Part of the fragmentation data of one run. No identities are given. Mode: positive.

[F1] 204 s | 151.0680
# above 25% of base peak
92.0283 95.0512 137.0598 139.0552 149.0638
# below 25%
84.0073 90.9045 91.0445 93.0405 95.0091 111.0789 116.9712 128.0186 128.0494 131.0551 141.0044 147.0016 148.9279

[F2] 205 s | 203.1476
# above 25% of base peak
95.0170 163.1165 181.1267
# below 25%
75.0282 77.0039 79.0200 84.9600 93.0402 99.0634 102.9738 107.0003 107.0512 111.9666 113.0303 114.9930 117.0034 119.0520 121.0078 121.1047 124.0062 127.0953 132.9665 137.0075 141.0935 145.1066 150.0509 156.1605 158.0523 165.1728 168.9883 169.0923 170.1103 181.0104 181.0825 187.1405 200.0986

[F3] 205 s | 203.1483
# above 25% of base peak
95.0174 163.1165 181.1264
# below 25%
75.0286 77.0048 78.0103 79.0073 81.0703 83.0495 86.0978 99.0625 107.0007 107.0549 116.0070 119.0513 120.0836 121.0713 122.9946 123.0217 127.0947 129.0687 139.0331 143.0044 144.9951 145.1076 152.0635 153.0021 161.1047 164.1260 169.1244 181.0840 186.1321 191.1054 192.0916 195.1027 200.1002

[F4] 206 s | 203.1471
# above 25% of base peak
95.0153 127.0943 145.1061 163.1167 181.1273 200.1008
# below 25%
75.0251 77.0051 78.0048 84.9513 85.0257 85.0695 93.0377 107.0012 108.0009 116.0021 116.9498 119.0536 121.0769 124.0841 130.0703 131.0173 138.0427 152.9699 157.9709 160.9854 161.0352 161.9626 162.1301 164.1222 172.0809 179.0258 185.1278 187.1083 192.0756 201.0962

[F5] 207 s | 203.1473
# above 25% of base peak
95.0170 145.1076 163.1180
# below 25%
75.0272 77.0063 81.0703 83.0128 84.9610 86.0950 98.9855 99.0622 101.0598 106.0999 115.0742 116.0062 123.9994 125.0045 127.0743 127.0946 132.0430 133.0074 150.9755 153.0024 156.1776 158.0510 167.0498 169.0875 171.0156 179.0254 181.1264 185.0957 189.0469 191.0933 195.0336 200.1011 200.1320

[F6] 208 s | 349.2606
# above 25% of base peak
171.0160 307.2141
# below 25%
85.0313 111.0441 113.0592 118.9988 121.0142 122.9954 123.0799 125.0956 137.0083 138.0118 139.0038 153.0043 154.0077 155.0189 161.1015 169.9134 172.0184 173.0121 185.0983 186.0985 205.1107 221.1070 221.1508 223.1192 224.1171 239.1143 240.1187 289.2083 308.2168 309.2147 310.2172 331.1959 347.1843 349.2597

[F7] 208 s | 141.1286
# above 25% of base peak
141.1286
# below 25%
81.0692 82.0126 84.9513 90.9498 95.0861 99.0424 99.0812 105.9561 106.0281 112.0748 117.0392 129.0251 129.9552 130.0218 134.9768 138.0539 139.0074

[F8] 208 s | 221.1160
# above 25% of base peak
200.1003 221.1172
# below 25%
100.9366 105.9922 116.0075 122.9992 123.0105 125.0074 134.0155 138.0288 142.0168 150.0533 156.0185 158.0482 159.9635 161.0829 167.9788 171.0105 171.0734 173.0788 185.0801 189.1095 191.0005 191.0935 192.0032 199.0876 200.0740 201.0523 201.0956 201.1139 207.0331 209.0197 209.0866 209.1082 212.0601 216.0360

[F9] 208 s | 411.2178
# above 25% of base peak
265.0786 283.0924 409.2058 411.2147
# below 25%
86.0939 95.0505 99.0480 105.0504 120.9796 121.0630 123.0502 140.0710 148.8909 162.9997 168.9871 172.9817 179.0664 215.0184 215.0605 219.0729 229.0617 231.0671 233.1086 255.0940 260.0714 266.0788 271.0176 284.0472 321.1460 324.1085 325.0756 351.1745 392.2758 393.2116 395.2080 409.1526

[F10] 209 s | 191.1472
# above 25% of base peak
79.0204 89.0432 163.1189 191.1501
# below 25%
81.0290 93.0386 102.9702 105.9914 109.0584 112.1127 114.9546 115.0309 115.9573 116.0057 116.9725 121.0703 122.0413 125.0084 128.9980 130.9771 132.9630 133.9659 139.0789 147.0995 149.0426 155.1071 156.1154 158.0779 164.1044 168.9785 173.1122 173.1433 181.1260 182.1215 187.0686

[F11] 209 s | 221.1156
# above 25% of base peak
85.0665 125.0092 131.9996 155.0560 156.9985 163.1179 186.0379 186.9916 200.1032 209.0098 221.1131
# below 25%
83.0477 93.0689 95.0849 104.9818 116.0004 132.9321 132.9674 133.9203 135.0841 138.9916 140.9932 145.0663 150.9726 155.0153 159.0553 160.9743 161.0247 167.0556 181.0060 184.9762 205.0891 207.0359 208.0258 209.1075 219.0814

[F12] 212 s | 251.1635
# above 25% of base peak
251.1645
# below 25%
75.0248 81.0673 95.0541 112.0883 114.9568 116.9648 123.0368 126.9504 131.0518 132.9641 136.1216 137.0667 138.0264 144.0448 148.0866 149.1417 151.0761 153.0556 153.0862 161.1043 180.0744 187.0856 189.0972 193.0847 194.0965 195.1030 198.1362 200.0037 205.0508 209.1444 217.0874 218.1287 229.0632 233.0844 235.1346

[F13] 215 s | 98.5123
# above 25% of base peak
87.0045 88.0244 96.0094
# below 25%
76.0143 77.9968 79.0171 80.9971 85.0232 86.0061 95.9781 96.8792

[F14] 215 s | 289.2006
# above 25% of base peak
121.0140 137.0092 153.0040 155.0212 171.0143 239.1161
# below 25%
75.0315 81.0705 83.0841 122.9903 138.0050 139.0239 145.0431 145.0705 154.0019 156.0181 157.1192 162.0850 172.0165 173.0163 174.0663 177.9457 188.1533 189.0209 191.1446 213.0578 217.0903 223.1176 224.1224 228.9284 237.1559 239.0864 240.1145 249.1023 265.0733 283.0784

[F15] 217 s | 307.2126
# above 25% of base peak
137.0098 171.0158 223.1212 239.1156 307.2110
# below 25%
81.0303 85.0652 95.0847 109.1046 114.9495 118.9972 121.0138 123.0803 139.0080 139.0277 147.1201 153.0046 154.0051 155.0191 156.0219 163.1160 164.0606 172.0181 189.0288 200.1024 205.1084 221.1063 224.1222 240.1160 241.1067 249.1895 255.0983 271.1697 289.2004 291.2040 305.1717

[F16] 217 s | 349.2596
# above 25% of base peak
121.0142 137.0089 171.0154 307.2137 347.1833
# below 25%
107.0862 111.0269 118.9982 143.0923 148.0199 153.0044 155.0201 156.0176 172.0184 173.0148 185.1003 205.1072 221.0789 221.1206 222.0601 223.1225 239.1155 241.1112 252.1149 269.1412 269.9439 274.9815 279.1033 283.0961 289.2037 291.1596 307.1767 308.2165 311.2236 315.3060 333.1818

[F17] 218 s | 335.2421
# above 25% of base peak
121.0155 172.0165 200.1004 251.1486 333.2045 335.2444
# below 25%
113.0626 125.0130 135.1209 136.0032 137.0066 149.0146 153.0675 155.0074 157.0141 163.1253 167.0539 171.0132 173.0067 175.0822 177.0896 183.0534 191.0915 201.0571 201.9884 223.0669 226.1203 228.8813 237.0681 241.1152 258.1859 262.2341 289.0809 309.2023 314.2876 317.2332

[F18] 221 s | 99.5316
# above 25% of base peak
77.9991 81.9400 83.0013 87.0041 88.0229 96.0126
# below 25%
93.0580 97.0103

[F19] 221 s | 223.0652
# above 25% of base peak
148.0619 149.1341 189.0207 191.0020 207.0324 209.0154 223.0634
# below 25%
80.9923 97.0261 107.0004 107.0839 109.0679 116.0286 123.0810 124.0039 125.0109 134.9583 137.0121 144.9643 157.0164 164.9862 171.0135 179.0650 182.9903 191.0877 192.0159 198.9319 202.0733 206.0439 207.9915 208.0321 209.9475 210.0165 210.9875 212.0257 221.0476

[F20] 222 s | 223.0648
# above 25% of base peak
190.9986 207.0325 209.0108 223.0657
# below 25%
84.9610 87.9821 97.9383 99.0763 116.0068 119.0003 119.0489 120.9826 123.0841 124.0047 126.0080 130.8763 137.0132 144.9960 149.0267 149.0610 149.0961 150.1400 161.1338 165.0914 169.0655 182.9778 188.1984 189.0238 197.1257 198.0518 198.9554 200.0424 201.0816 208.0374 209.1025 211.0064

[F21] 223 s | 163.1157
# above 25% of base peak
79.0224 137.0561 145.1069 146.0664 149.0684 160.0699 163.1175
# below 25%
75.0267 84.9581 86.0041 89.0405 93.0360 100.9741 105.0692 111.9700 122.0171 127.0986 128.0526 135.0675 135.0835 145.0620 146.1048 151.0709

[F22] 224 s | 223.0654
# above 25% of base peak
191.0015 207.0310 209.0145 223.0642
# below 25%
81.0590 84.0540 84.9603 97.0632 119.9985 123.0443 127.1113 129.0715 130.9792 138.0938 149.0558 153.0081 159.1152 160.9586 162.9737 176.9841 177.0581 178.9654 179.1449 179.9528 180.9483 181.9528 189.1689 193.0219 195.0026 196.0318 196.9734 197.9823 200.1143 205.9360 210.0516 214.9914

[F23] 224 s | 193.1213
# above 25% of base peak
77.0062 89.0485 107.0516 107.0847 109.0587 116.9332 116.9673 120.0261 135.0457 135.0894 136.0427 137.1370 149.1201 151.1121 151.9435 151.9829 168.9928 170.9742 174.9841 177.0871 178.1219 179.0604 183.0768 185.0700
# below 25%
83.0482 93.0677 115.9571 133.9189 174.0829

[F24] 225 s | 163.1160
# above 25% of base peak
86.0014 93.0367 127.0932 140.0591 145.1068 151.0737 160.0712 163.1176
# below 25%
75.0259 80.9464 84.9612 97.0483 99.0612 102.1381 107.0572 108.0533 110.0393 111.0479 111.9851 113.0452 120.0802 121.9690 134.1001 135.0911 137.0531 137.0993 142.0628 145.9196 149.0713

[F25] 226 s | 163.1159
# above 25% of base peak
89.0424 99.0611 145.1135 163.1157
# below 25%
93.0367 98.9848 107.0544 116.0021 120.9693 121.0721 123.0468 127.0895 131.0020 137.0642 137.1085 139.0512 140.0426 147.1109 149.0629 151.0666 157.0195 160.0588

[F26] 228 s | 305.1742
# above 25% of base peak
305.1745
# below 25%
79.0536 81.0690 95.0529 99.0452 109.0643 118.9834 129.0731 132.0981 132.9655 133.9904 135.0038 137.0924 138.9864 148.9574 153.9354 157.0511 169.0215 170.9755 193.0819 215.1451 215.8415 219.0842 224.1760 227.0392 237.9699 243.1026 245.1116 245.1534 248.0191 259.0570 263.1189 265.0938 271.1374 271.1761 281.0502

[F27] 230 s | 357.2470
# above 25% of base peak
77.0059 121.1052 127.0761 137.0977 321.2328 322.2307 339.2318 340.2433 355.2393
# below 25%
95.0867 99.0457 101.0424 145.0674 154.0816 164.1545 165.0249 177.0190 183.0697 192.0950 200.1222 209.1546 213.0916 221.1490 221.1866 222.9549 227.0365 227.1029 229.1476 241.0060 241.1099 243.1639 259.2033 305.1727 307.2055 341.2549 357.2520

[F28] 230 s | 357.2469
# above 25% of base peak
77.0046 95.0866 339.2390 340.2469
# below 25%
79.0574 95.0169 95.0485 96.0904 99.0638 109.1005 119.0886 121.1031 123.0727 130.8904 143.0403 145.0347 147.0527 153.0577 161.0630 168.0960 173.1445 187.1563 199.0230 211.1008 243.2072 245.1602 255.1835 267.9866 305.1720 307.2001 316.1627 337.1655 339.1978 341.2540 341.3456 355.2095

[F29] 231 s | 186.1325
# above 25% of base peak
75.0263 84.9595 163.1155
# below 25%
81.0687 85.0977 88.9678 93.0368 97.0576 97.1006 109.1040 113.9631 114.9539 118.9435 122.0703 123.0224 123.1206 125.9906 127.0911 134.9406 135.9699 139.1100 143.0904 145.1064 147.0840 151.1150 161.9695 162.0068 162.0749 163.0230 164.0608 164.1144 167.1452 169.0146 169.1167 180.9936 181.1211

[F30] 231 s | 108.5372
# above 25% of base peak
87.0049 96.0102 105.0150
# below 25%
77.9856 77.9982 83.0011 86.0054 86.0256 87.1092 95.0092 95.0984 96.0870 97.9330 99.9416

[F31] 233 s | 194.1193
# above 25% of base peak
135.0449 194.1198
# below 25%
81.0002 81.0356 90.9049 97.0240 97.0634 128.9819 133.0552 138.0699 146.9967 151.9528 153.0219 153.9805 157.0112 159.0675 161.0852 168.9828 173.0680 177.1021 177.1286 189.0433 189.2234

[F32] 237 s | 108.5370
# above 25% of base peak
87.0042 96.0090
# below 25%
79.0196 96.0550 105.0132

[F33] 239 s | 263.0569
# above 25% of base peak
223.0676 225.0440 263.0582
# below 25%
78.0014 80.9486 81.0638 95.0483 116.9472 128.9846 129.0560 141.0941 145.0575 155.9755 162.9559 164.9484 166.9361 169.0359 181.9818 184.0948 191.0004 195.0033 206.9879 207.0309 207.0565 208.0356 209.0105 210.0125 219.0298 223.0354 223.1022 226.0459 227.0271 228.0468 234.1107 241.0613 246.9949

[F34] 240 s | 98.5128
# above 25% of base peak
87.0045 88.0235 96.0095
# below 25%
77.9994 81.0319 86.0075 90.9493 93.0169 94.9997 97.0059

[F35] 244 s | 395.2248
# above 25% of base peak
395.2270
# below 25%
85.0637 95.0185 111.0477 130.9338 135.1162 168.8616 169.0509 174.9008 183.0479 189.0816 196.9373 202.0370 209.0890 237.1395 237.8801 243.0424 284.3522 299.1324 307.1577 309.1747 313.8334 314.9918 319.3098 320.3158 327.1589 331.1109 340.2423 348.0520 349.0447 358.2348 361.8860 367.1936 371.9518 381.3117 393.2070

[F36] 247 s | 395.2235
# above 25% of base peak
395.2261
# below 25%
96.0161 121.0517 123.0444 126.0552 127.1021 128.9864 147.0856 154.0551 167.0044 167.0910 180.9937 193.0110 193.1941 198.0522 203.1115 217.0893 224.0219 224.1341 227.0563 241.8808 248.9617 255.0003 255.0671 303.1327 307.1214 315.1552 319.2199 333.1750 337.1135 340.2405 357.8584 377.2238 379.2256 392.9821 393.2149

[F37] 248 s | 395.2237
# above 25% of base peak
395.2224
# below 25%
85.0641 93.0681 97.0141 97.0651 132.9601 141.9421 147.9666 154.0538 160.9140 165.0534 182.1296 213.8842 232.9768 241.0736 250.7954 266.2617 271.0161 271.1275 285.1498 289.2112 303.2291 306.0673 309.1366 314.0226 323.8635 336.0280 336.2189 348.1418 358.2464 359.2830 377.2634 379.2234 379.3122 392.8208 393.2148

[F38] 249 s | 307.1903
# above 25% of base peak
305.1742 307.1895
# below 25%
83.0880 101.0577 109.0656 111.0453 116.0908 116.9065 143.0681 151.1451 152.9994 154.0520 164.0728 165.1288 173.1369 175.1110 183.0151 186.9930 189.0506 212.1500 212.9275 218.0120 218.8713 223.1558 247.1427 251.1586 256.0182 259.1554 262.1054 265.1112 267.0557 267.1590 273.0214 287.0981 305.1267

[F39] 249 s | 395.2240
# above 25% of base peak
395.2245
# below 25%
75.0572 78.9014 80.0194 128.9896 131.0043 140.0089 149.0240 169.0434 179.0958 183.0146 185.0161 188.9904 207.0551 246.9965 267.1248 276.1705 288.0157 293.1104 296.1548 301.1274 303.1766 313.0861 315.0836 317.9953 329.0942 331.2365 344.9362 346.0354 377.0513 377.2107 379.2404 379.3169 380.2065 393.1874 393.6712

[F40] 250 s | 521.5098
# above 25% of base peak
395.4835 498.4933 507.4986 519.0170
# below 25%
132.1036 169.8948 171.0094 175.1092 186.9751 222.8324 229.9244 245.9251 270.9572 296.9039 320.9167 323.0635 374.1096 379.0966 387.2003 392.1274 393.8970 397.0492 417.4142 421.9044 431.0378 431.2602 440.8433 448.1741 451.4836 451.8937 451.9285 453.0072 453.9439 465.1127 498.4624 511.0529

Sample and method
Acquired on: maXis
Study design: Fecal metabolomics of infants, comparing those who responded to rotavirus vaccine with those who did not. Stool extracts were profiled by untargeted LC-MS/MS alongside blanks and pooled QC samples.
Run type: blank
Data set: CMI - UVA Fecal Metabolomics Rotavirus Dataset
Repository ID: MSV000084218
